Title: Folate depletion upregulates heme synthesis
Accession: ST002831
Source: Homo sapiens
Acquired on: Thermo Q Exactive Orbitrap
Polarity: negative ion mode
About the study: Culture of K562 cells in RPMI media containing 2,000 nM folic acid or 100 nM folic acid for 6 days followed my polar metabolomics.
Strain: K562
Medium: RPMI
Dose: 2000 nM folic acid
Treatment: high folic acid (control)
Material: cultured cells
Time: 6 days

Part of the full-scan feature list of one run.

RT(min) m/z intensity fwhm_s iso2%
2.52 267.062 2.3e5 33 -
2.54 231.051 6.7e5 13 -
2.54 406.099 5.4e5 21 11
2.54 244.083 4.5e5 14 -
2.54 231.014 3.2e5 14 -
2.54 180.030 2.6e5 51 -
2.54 255.062 2.2e5 26 -
2.54 390.068 2.1e5 11 -
2.54 202.036 1.8e5 26 -
2.54 299.040 1.8e5 21 -
2.54 194.046 1.7e5 11 -
2.54 355.031 1.5e5 5 -
2.54 225.051 1.5e5 16 -
2.54 171.012 1.4e5 11 -
2.54 199.036 1.4e5 9 -
2.54 307.126 1.4e5 19 -
2.54 96.977 1.3e5 17 -
2.54 249.061 1.2e5 6 -
2.54 313.020 1.1e5 13 -
2.54 270.026 1.1e5 15 -
2.54 200.057 1.1e5 15 -
2.54 299.088 9.8e4 30 -
2.54 348.065 9.7e4 15 -
2.56 330.046 4.3e5 18 -
2.56 311.041 3.3e5 12 -
2.57 297.025 7.7e5 12 -
2.57 91.022 6.0e5 32 -
2.57 339.083 3.3e5 25 -
2.57 259.065 3.0e5 20 -
2.57 343.078 2.5e5 30 -
2.57 125.012 2.2e5 19 -
2.57 246.061 2.1e5 18 -
2.57 282.025 1.3e5 13 -
2.57 219.051 9.0e4 13 -
2.59 247.046 3.4e5 15 -
2.61 152.983 8.7e5 15 -
2.61 330.083 3.3e5 20 -
2.61 245.134 2.2e5 9 -
2.61 262.028 2.0e5 25 -
2.61 543.059 1.5e5 9 -
2.61 373.042 1.4e5 16 -
2.61 246.046 8.5e4 6 -
2.63 323.062 3.7e5 25 -
2.63 237.001 9.2e4 14 -
2.64 74.025 3.3e5 15 -
2.64 73.029 2.5e5 15 -
2.64 227.031 2.3e5 20 -
2.64 213.968 2.2e5 9 -
2.64 245.073 2.1e5 11 -
2.64 101.021 2.1e5 11 -
2.64 258.098 1.9e5 15 -
2.64 87.009 1.9e5 30 -
2.64 101.027 1.8e5 9 -
2.64 214.049 1.7e5 17 -
2.64 381.068 1.4e5 14 -
2.64 321.046 1.3e5 15 -
2.64 245.006 1.3e5 9 -
2.64 262.064 1.2e5 13 -
2.64 173.045 1.1e5 11 -
2.64 333.065 1.1e5 13 -
2.64 235.082 1.0e5 17 -
2.66 245.050 2.7e5 12 -
2.66 529.064 2.5e5 10 -
2.66 349.078 1.5e5 20 -
2.66 512.085 1.4e5 9 -
2.68 161.009 8.7e5 15 -
2.68 364.089 6.8e5 20 10
2.68 371.060 4.5e5 21 -
2.68 383.062 3.7e5 13 -
2.68 154.998 3.7e5 15 -
2.68 186.017 3.0e5 15 -
2.68 112.040 2.5e5 11 -
2.68 204.051 2.5e5 26 -
2.68 459.058 2.0e5 12 -
2.68 491.068 1.9e5 13 -
2.68 72.993 1.6e5 13 -
2.68 146.022 1.5e5 15 -
2.68 273.073 1.3e5 21 -
2.68 251.067 1.2e5 17 -
2.68 207.040 1.1e5 26 -
2.68 239.140 1.0e5 21 -
2.68 130.023 1.0e5 17 -
2.68 227.039 9.7e4 14 -
2.68 385.041 9.5e4 17 -
2.70 308.220 1.0e5 15 -
2.71 230.038 8.8e5 14 -
2.71 261.061 7.7e5 29 -
2.71 345.046 5.5e5 13 -
2.71 169.062 5.4e5 15 -
2.71 513.049 4.8e5 13 -
2.71 206.991 4.7e5 15 -
2.71 154.014 4.4e5 17 -
2.71 141.030 4.0e5 15 -
2.71 175.025 4.0e5 21 -
2.71 499.053 3.9e5 7 -
2.71 357.046 3.9e5 13 -
2.71 238.036 3.1e5 26 -
2.71 263.041 3.1e5 31 -
2.71 253.046 2.7e5 32 -
2.71 85.029 2.4e5 28 -
2.71 265.046 1.5e5 19 -
2.71 819.562 1.3e5 13 -
2.71 498.057 1.1e5 11 -
2.71 227.075 9.0e4 6 -
2.71 155.033 8.9e4 11 -
2.71 253.083 8.8e4 6 -
2.75 227.020 7.0e5 12 -
2.75 138.020 6.5e5 21 -
2.75 323.088 5.7e5 17 -
2.75 332.062 5.1e5 20 -
2.75 155.022 3.6e5 13 -
2.75 134.047 3.5e5 15 -
2.75 271.057 2.9e5 21 -
2.75 177.077 2.6e5 11 -
2.75 79.006 2.3e5 15 -
2.75 197.045 2.2e5 13 -
2.75 113.036 1.9e5 15 -
2.75 294.180 1.8e5 5 -
2.75 113.012 1.8e5 15 -
2.75 203.020 1.8e5 15 -
2.75 318.046 1.8e5 25 -
2.75 306.046 1.3e5 11 -
2.75 142.014 1.2e5 15 -
2.75 246.050 1.1e5 15 -
2.75 250.144 1.0e5 9 -
2.75 402.068 1.0e5 21 -
2.75 344.099 8.8e4 11 -
2.77 357.058 1.4e5 18 -
2.79 82.030 4.6e5 15 -
2.79 94.030 3.5e5 15 -
2.79 237.052 2.7e5 18 -
2.79 233.103 2.7e5 14 -
2.79 272.077 2.1e5 15 -
2.79 252.051 1.8e5 12 -
2.79 239.067 1.7e5 18 -
2.79 146.046 1.5e5 9 -
2.79 165.041 1.5e5 24 -
2.79 115.040 1.4e5 15 -
2.79 208.061 1.4e5 15 -
2.79 87.045 1.2e5 15 -
2.79 309.036 1.2e5 17 -
2.79 185.057 1.2e5 11 -
2.79 371.026 1.1e5 21 -
2.79 345.094 1.1e5 17 -
2.79 244.986 1.0e5 4 -
2.79 253.035 9.7e4 13 -
2.79 244.083 9.3e4 6 -
2.79 108.009 9.2e4 11 -
2.79 350.073 8.9e4 17 -
2.79 264.072 8.6e4 10 -
2.82 158.046 4.4e5 11 -
2.82 114.056 3.6e5 15 -
2.82 231.014 3.0e5 13 -
2.82 214.072 2.8e5 13 -
2.82 98.025 2.5e5 17 -
2.82 235.046 2.4e5 16 -
2.82 227.067 2.2e5 8 -
2.82 95.980 2.1e5 121 -
2.82 110.025 1.8e5 21 -
2.82 73.029 1.8e5 13 -
2.82 199.170 1.6e5 13 -
2.82 193.062 1.6e5 9 -
2.82 135.056 1.3e5 26 -
2.82 183.030 1.3e5 13 -
2.82 716.525 1.2e5 11 -
2.82 365.073 1.0e5 17 -
2.82 228.087 9.3e4 6 -
2.82 105.936 9.1e4 11 -
2.84 319.031 2.0e5 13 -
2.86 305.051 7.5e5 16 -
2.86 242.067 7.1e5 19 -
2.86 200.020 7.0e5 13 -
2.86 121.041 6.7e5 21 -
2.86 181.014 6.3e5 15 -
2.86 106.023 5.7e5 9 -
2.86 302.052 5.7e5 14 -
2.86 195.030 5.7e5 13 -
2.86 152.035 4.2e5 19 -
2.86 404.084 3.1e5 19 -
2.86 358.078 2.8e5 19 -
2.86 351.083 2.6e5 21 -
2.86 75.009 2.3e5 13 -
2.86 215.056 2.2e5 11 -
2.86 249.051 1.9e5 12 -
2.86 239.056 1.7e5 11 -
2.86 239.535 1.5e5 9 -
2.86 129.092 1.2e5 13 -
2.86 273.010 1.2e5 15 -
2.86 338.063 1.1e5 13 -
2.86 191.057 1.1e5 9 -
2.86 167.035 9.8e4 11 -
2.86 258.025 8.7e4 6 -
2.88 413.084 4.0e5 14 18
2.89 185.045 7.7e5 11 -
2.89 217.035 2.7e5 15 -
2.89 222.040 2.6e5 5 -
2.89 293.041 2.1e5 13 -
2.89 277.056 2.0e5 13 -
2.89 229.047 1.9e5 6 -
2.89 312.083 1.7e5 13 -
2.89 301.020 1.7e5 13 -
2.89 225.052 1.2e5 11 -
2.89 273.041 1.2e5 15 -
2.89 377.073 1.1e5 11 -
2.89 235.036 9.3e4 4 -
2.93 213.051 3.4e5 24 -
2.93 276.072 1.8e5 6 -
2.93 351.036 1.5e5 6 -
2.93 335.052 1.5e5 15 -
2.93 243.062 1.3e5 10 -
2.93 368.063 1.2e5 6 -
2.93 381.047 1.2e5 11 -
2.93 240.015 1.1e5 6 -
2.93 257.077 1.1e5 14 -
2.93 223.072 1.1e5 9 -
2.96 173.009 5.1e5 34 -
2.96 328.067 3.4e5 18 -
2.96 380.063 2.6e5 9 -
2.96 72.009 2.5e5 11 -
2.96 135.030 2.4e5 19 -
2.96 286.093 2.4e5 10 -
2.96 355.078 2.1e5 8 -
2.96 115.023 2.0e5 15 -
2.96 245.947 1.9e5 6 -
2.96 241.046 1.7e5 9 -
2.96 269.030 1.5e5 13 -
2.96 385.041 1.5e5 6 -
2.96 428.084 1.3e5 6 -
2.96 291.072 1.3e5 9 -
2.96 345.067 1.2e5 6 -
2.98 387.077 1.8e5 15 -
3.00 165.019 6.7e5 24 -
3.00 226.072 4.8e5 36 -
3.00 89.024 3.8e5 19 -
3.00 115.051 3.6e5 9 -
3.00 315.036 3.6e5 11 -
3.00 225.052 3.3e5 6 -
3.00 340.031 3.1e5 12 -
3.00 112.004 2.8e5 9 -
3.00 413.072 1.7e5 6 -
3.00 355.055 1.5e5 13 -
3.00 276.535 1.4e5 6 -
3.00 227.068 1.3e5 6 -
3.00 289.076 1.3e5 6 -
3.00 332.098 1.2e5 6 -
3.04 311.052 3.2e5 17 -
3.04 131.035 3.1e5 24 -
3.04 70.006 2.8e5 13 -
3.04 356.099 2.5e5 20 -
3.04 100.040 2.4e5 17 -
3.04 303.072 2.4e5 34 -
3.04 369.094 2.3e5 6 -
3.04 271.065 1.7e5 6 -
3.04 360.057 1.6e5 11 -
3.04 409.126 1.5e5 6 -
3.04 287.060 1.5e5 6 -
3.04 373.104 1.4e5 9 -
3.04 239.056 1.4e5 6 -
3.04 328.104 1.3e5 11 -
3.07 166.054 5.4e5 300 -
3.07 268.046 4.3e5 18 -
3.07 367.088 3.9e5 17 -
3.07 211.036 3.0e5 9 -
3.07 327.083 2.2e5 9 -
3.07 285.073 2.1e5 10 -
3.07 419.064 2.1e5 11 -
3.07 301.068 1.4e5 6 -
3.07 337.068 1.4e5 37 -
3.07 304.039 1.4e5 11 -
3.07 239.535 1.4e5 11 -
3.07 248.041 1.3e5 6 -
3.07 335.062 1.3e5 23 -
3.07 347.062 1.1e5 9 -
3.07 341.063 1.0e5 6 -
3.07 307.057 9.9e4 9 -
3.07 311.088 9.1e4 11 -
3.07 311.042 8.6e4 6 -
3.09 497.057 2.7e5 4 -
3.09 359.073 1.0e5 9 -
3.09 415.052 1.0e5 5 -
3.09 371.062 9.8e4 6 -
3.11 285.025 6.3e5 13 -
3.11 374.073 4.6e5 16 -
3.11 144.030 4.6e5 11 -
3.11 88.004 3.4e5 19 -
3.11 102.056 2.3e5 6 -
3.11 260.041 2.3e5 25 -
3.11 554.080 2.2e5 15 -
3.11 263.060 2.1e5 7 -
3.11 235.072 1.9e5 11 -
3.11 308.089 1.6e5 6 -
3.11 239.019 1.6e5 9 -
3.11 306.060 1.6e5 6 -
3.11 348.094 1.4e5 9 -
3.11 394.099 1.3e5 9 -
3.11 373.089 1.3e5 15 -
3.11 299.052 1.2e5 13 -
3.11 285.062 1.2e5 6 -
3.11 231.014 1.2e5 11 -
3.11 335.026 1.2e5 11 -
3.11 302.088 1.1e5 13 -
3.11 241.046 1.1e5 6 -
3.11 382.078 9.7e4 9 -
3.11 331.067 9.7e4 11 -
3.11 244.082 9.4e4 15 -
3.11 252.051 9.4e4 6 -
3.11 268.082 9.4e4 9 -
3.11 235.036 9.1e4 6 -
3.13 443.094 4.8e5 17 -
3.13 257.049 1.8e5 11 -
3.14 226.035 5.8e5 16 -
3.14 233.030 5.3e5 30 -
3.14 325.068 4.9e5 16 3
3.14 101.032 4.6e5 11 -
3.14 384.057 3.7e5 19 -
3.14 375.057 3.4e5 16 -
3.14 270.025 2.5e5 14 -
3.14 170.046 2.3e5 13 -
3.14 290.052 2.3e5 33 -
3.14 312.073 1.9e5 18 -
3.14 342.047 1.7e5 18 -
3.14 806.595 1.6e5 13 -
3.14 114.056 1.4e5 9 -
3.14 577.105 1.4e5 15 -
3.14 320.062 1.3e5 13 -
3.14 276.535 1.2e5 10 -
3.14 368.063 9.1e4 24 -
3.14 371.109 8.5e4 9 -
3.18 228.015 8.7e5 15 -
3.18 95.025 3.7e5 13 -
3.18 378.068 2.5e5 24 -
3.18 194.009 1.8e5 9 -
3.18 293.070 1.6e5 29 -
3.18 329.051 1.4e5 13 -
3.18 312.036 1.1e5 13 -
3.18 126.056 1.1e5 9 -
3.18 276.072 1.1e5 9 -
3.18 288.044 9.6e4 17 -
3.18 223.072 9.3e4 13 -
3.22 317.051 7.0e5 20 -
3.22 305.051 7.0e5 19 -
3.22 109.041 6.5e5 11 -
3.22 200.056 5.7e5 15 -
3.22 139.051 4.2e5 13 -
3.22 123.020 3.9e5 11 -
3.22 96.993 2.8e5 17 -
3.22 238.036 2.7e5 13 -
3.22 114.936 2.7e5 26 -
3.22 87.045 2.3e5 9 -
3.22 430.100 1.9e5 14 -
3.22 272.077 1.7e5 22 -
3.22 105.936 1.6e5 26 -
3.22 291.083 1.2e5 9 -
3.22 323.052 1.1e5 9 -
3.22 127.040 1.1e5 11 -
3.22 233.154 1.1e5 6 -
3.22 311.169 9.5e4 21 -
3.22 392.119 9.4e4 6 -
3.22 97.029 9.4e4 9 -
3.22 260.077 9.2e4 6 -
3.22 239.140 9.1e4 17 -
3.22 360.093 8.5e4 17 -
3.23 383.073 3.1e5 14 -
3.23 259.057 1.5e5 9 -
3.23 393.085 1.3e5 9 -
3.25 128.011 9.1e5 15 -
3.25 168.030 9.0e5 22 -
3.25 100.016 5.1e5 15 -
3.25 196.061 4.9e5 15 -
3.25 453.029 4.7e5 9 -
3.25 124.040 4.6e5 15 -
3.25 158.046 4.5e5 17 -
3.25 186.955 4.4e5 17 -
3.25 257.030 4.1e5 25 -
3.25 115.040 3.7e5 11 -
3.25 387.037 2.5e5 6 -
3.25 163.025 2.4e5 17 -
3.25 75.009 2.1e5 13 -
3.25 269.078 2.0e5 17 -
3.25 390.068 1.9e5 14 -
3.25 439.099 1.8e5 12 -
3.25 116.934 1.7e5 15 -
3.25 818.559 1.6e5 47 -
3.25 238.072 1.5e5 11 -
3.25 130.931 1.4e5 21 -
3.25 250.035 1.4e5 10 -
3.25 314.088 1.3e5 19 -
3.25 294.072 1.1e5 6 -
3.25 311.088 1.1e5 30 -
3.25 279.062 9.1e4 6 -
3.25 403.052 8.5e4 6 -
3.27 277.056 4.6e5 18 -
3.27 271.009 1.1e5 13 -
3.29 186.017 7.9e5 17 -
3.29 196.025 7.8e5 13 -
3.29 221.067 7.1e5 16 -
3.29 127.004 6.1e5 43 -
3.29 103.040 5.9e5 15 -
3.29 99.045 5.3e5 15 -
3.29 113.024 5.0e5 21 -
